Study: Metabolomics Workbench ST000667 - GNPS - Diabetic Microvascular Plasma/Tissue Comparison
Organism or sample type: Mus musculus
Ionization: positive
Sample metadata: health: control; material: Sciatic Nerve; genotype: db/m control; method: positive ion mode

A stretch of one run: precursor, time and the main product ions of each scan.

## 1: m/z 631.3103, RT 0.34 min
peaks = [(111.0361, 100), (133.0791, 113), (155.0613, 466), (173.0693, 529), (177.0773, 104), (217.0941, 868), (261.1172, 180), (316.1319, 164), (345.1320, 197), (389.1583, 330), (419.6813, 103), (424.1696, 98), (433.1829, 999), (477.2101, 292), (561.2219, 145), (605.2438, 240), (613.7655, 325), (622.7657, 383)]

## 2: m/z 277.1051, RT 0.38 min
peaks = [(96.9233, 29), (112.8957, 898), (136.9417, 55), (277.1051, 999)]

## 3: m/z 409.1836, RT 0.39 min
peaks = [(112.8955, 134), (114.8925, 243), (136.9387, 86), (138.9392, 27), (176.8727, 16), (210.8708, 33), (212.8427, 13), (212.8688, 130), (212.9701, 25), (234.9174, 42), (236.9147, 23), (268.8320, 24), (276.8980, 10), (308.8496, 66), (310.8475, 374), (310.9425, 11), (310.9609, 15), (409.1825, 999)]

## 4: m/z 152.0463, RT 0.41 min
peaks = [(59.0508, 69), (73.0673, 35), (91.0592, 13), (135.1016, 184), (152.0483, 999)]

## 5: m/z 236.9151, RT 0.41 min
peaks = [(116.9681, 25), (136.9393, 570), (138.9372, 999), (176.8720, 25), (195.0437, 28), (236.9146, 145)]

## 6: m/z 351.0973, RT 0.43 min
peaks = [(112.8955, 399), (136.9447, 71), (170.8571, 45), (186.9932, 72), (218.9533, 45), (251.0687, 36), (253.0820, 84), (268.8289, 211), (268.9959, 140), (269.0163, 50), (276.9049, 50), (277.0423, 38), (291.0657, 77), (291.0953, 65), (291.1065, 39), (291.1342, 52), (334.2132, 220), (351.0979, 999)]

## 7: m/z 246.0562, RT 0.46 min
peaks = [(95.0582, 42), (101.0571, 22), (109.0640, 45), (142.1552, 13), (187.0920, 44), (211.1348, 171), (229.1412, 80), (246.0559, 999)]

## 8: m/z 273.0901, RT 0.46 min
peaks = [(112.0869, 529), (112.8933, 531), (114.8879, 134), (114.8950, 937), (136.9396, 584), (154.9273, 466), (213.1253, 182), (256.1603, 999), (273.0924, 899)]

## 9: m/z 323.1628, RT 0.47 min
peaks = [(94.9316, 94), (96.9240, 316), (119.0501, 105), (123.1151, 579), (136.9429, 141), (147.0435, 146), (160.8930, 91), (178.8771, 96), (180.9632, 97), (184.1336, 277), (212.8441, 140), (222.1858, 143), (225.0067, 72), (250.1825, 999), (262.9800, 389), (305.1130, 168), (306.2187, 642), (309.1296, 169)]

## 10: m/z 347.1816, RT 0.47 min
peaks = [(114.8899, 15), (120.9666, 237), (136.9413, 22), (138.9794, 11), (166.9481, 90), (192.1031, 13), (214.8398, 18), (248.9492, 30), (249.0221, 15), (249.0388, 20), (249.0807, 39), (249.1000, 15), (265.1252, 20), (286.9996, 21), (287.0758, 140), (287.0957, 24), (330.2144, 23), (347.1846, 999)]

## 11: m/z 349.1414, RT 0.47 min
peaks = [(120.9664, 35), (122.9617, 32), (138.9361, 23), (176.8745, 51), (182.1165, 35), (212.8451, 28), (251.0354, 91), (251.0708, 30), (251.1042, 30), (267.0948, 63), (267.1382, 121), (275.1555, 42), (286.9088, 43), (287.0726, 32), (289.0748, 92), (289.1519, 87), (332.1954, 514), (349.1440, 999)]

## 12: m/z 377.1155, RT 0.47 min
peaks = [(112.8963, 102), (114.8928, 84), (136.9404, 227), (136.9750, 232), (150.9747, 61), (160.9040, 74), (180.9616, 52), (185.0972, 149), (256.9653, 182), (274.9797, 87), (278.8974, 66), (278.9560, 218), (279.0117, 53), (279.0995, 77), (290.8824, 112), (294.9323, 666), (332.9297, 140), (377.1205, 999)]

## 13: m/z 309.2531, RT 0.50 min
peaks = [(57.0714, 19), (123.1166, 139), (125.0691, 25), (125.0983, 20), (126.0567, 23), (170.1180, 28), (208.1481, 38), (208.1695, 38), (209.1292, 109), (218.1286, 62), (236.1654, 287), (291.2583, 22), (292.2018, 876), (309.2529, 999)]

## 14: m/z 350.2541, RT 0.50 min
peaks = [(59.0622, 275), (116.0545, 39), (136.9398, 47), (143.0758, 32), (156.0402, 45), (195.0390, 63), (283.1884, 45), (289.9915, 61), (297.1880, 77), (308.1927, 118), (315.1916, 64), (318.1789, 96), (332.1525, 49), (332.1666, 82), (332.2044, 65), (333.1896, 65), (333.2033, 284), (350.2552, 999)]

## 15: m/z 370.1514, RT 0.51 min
peaks = [(105.0712, 32), (112.8993, 17), (145.0679, 151), (145.0841, 38), (147.0408, 57), (203.0720, 89), (229.1616, 71), (261.1256, 76), (288.0745, 106), (317.1528, 28), (317.1781, 56), (317.1892, 112), (335.1591, 283), (370.1516, 999)]

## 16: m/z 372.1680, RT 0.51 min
peaks = [(123.0925, 24), (161.0954, 118), (177.0895, 81), (195.1034, 76), (209.1279, 25), (261.9256, 63), (289.9255, 22), (295.2060, 30), (301.1535, 23), (319.1689, 146), (330.0672, 24), (337.1801, 24), (337.2013, 104), (355.1078, 160), (355.1874, 41), (355.2140, 33), (356.2082, 135), (372.1692, 999)]

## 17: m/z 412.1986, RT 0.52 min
peaks = [(59.0610, 10), (60.0609, 10), (87.0463, 41), (105.0777, 13), (117.0929, 21), (121.0647, 42), (184.0762, 34), (232.9771, 19), (352.1604, 12), (377.1710, 61), (395.2590, 50), (412.1942, 999)]

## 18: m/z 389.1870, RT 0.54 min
peaks = [(69.0393, 34), (93.0727, 34), (105.0705, 515), (106.0758, 275), (107.0792, 61), (116.9694, 164), (121.0662, 68), (129.0565, 30), (195.0372, 512), (209.1283, 27), (269.1379, 57), (275.1758, 57), (302.1882, 32), (371.0565, 96), (371.1859, 27), (372.2237, 120), (376.2620, 36), (389.1900, 999)]

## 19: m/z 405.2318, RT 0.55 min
peaks = [(69.0353, 37), (93.0710, 37), (105.0711, 325), (106.0744, 202), (121.0653, 260), (122.0684, 141), (129.0551, 46), (147.0655, 61), (148.0693, 24), (267.1227, 79), (268.1263, 131), (282.1040, 24), (370.1747, 37), (387.1805, 29), (388.1843, 999)]

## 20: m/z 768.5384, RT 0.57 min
peaks = [(375.0597, 20), (376.2592, 999), (393.2856, 740), (394.2694, 25), (751.5107, 177), (768.5353, 174)]

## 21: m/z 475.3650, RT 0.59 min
peaks = [(59.0618, 144), (60.0650, 21), (83.0858, 20), (89.1095, 33), (100.1116, 97), (209.1267, 17), (292.2019, 27), (302.1857, 21), (355.0665, 23), (376.2588, 846), (414.2213, 59), (415.2111, 98), (458.3146, 18), (475.3638, 999)]

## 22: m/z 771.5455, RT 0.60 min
peaks = [(376.2595, 459), (377.2621, 999), (378.2647, 941), (379.2678, 397), (393.2858, 197), (394.2890, 463), (395.2918, 477), (396.2943, 208), (398.2407, 147), (754.5182, 187), (771.5424, 356)]

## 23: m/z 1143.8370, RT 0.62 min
peaks = [(376.2592, 497), (393.2857, 999), (751.5110, 326), (768.5370, 724)]

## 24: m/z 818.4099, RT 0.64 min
peaks = [(119.0856, 114), (135.0807, 27), (281.1390, 54), (387.1802, 252), (404.2050, 117), (415.2116, 999), (432.2370, 502), (818.4097, 192)]

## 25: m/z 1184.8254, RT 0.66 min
peaks = [(434.3131, 999), (809.5630, 331), (1184.8156, 129)]

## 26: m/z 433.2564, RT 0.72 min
peaks = [(107.0862, 42), (108.0889, 22), (119.0858, 452), (120.0894, 267), (129.0543, 21), (135.0806, 190), (136.0840, 110), (281.1381, 58), (282.1421, 81), (415.2095, 22), (416.2157, 999)]

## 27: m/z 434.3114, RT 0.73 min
peaks = [(59.0629, 151), (107.0846, 7), (119.0859, 79), (120.0892, 51), (121.0919, 12), (135.0805, 30), (136.0843, 23), (137.0860, 7), (281.1366, 6), (282.1414, 10), (283.1465, 14), (374.2453, 63), (376.2600, 18), (416.2186, 7), (417.2180, 258), (434.3133, 999)]

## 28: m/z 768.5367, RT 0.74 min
peaks = [(376.2599, 999), (393.2864, 554), (751.5120, 84), (768.5338, 198)]

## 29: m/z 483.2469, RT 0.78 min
peaks = [(59.0630, 31), (69.0486, 333), (89.0587, 23), (97.0768, 48), (119.0845, 214), (135.0794, 190), (195.0371, 34), (281.1425, 41), (283.1813, 41), (316.9492, 131), (334.8393, 90), (362.9226, 47), (365.1818, 140), (381.1420, 191), (415.2067, 999), (483.2432, 934)]

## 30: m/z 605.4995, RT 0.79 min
peaks = [(230.2481, 999), (605.4991, 960)]
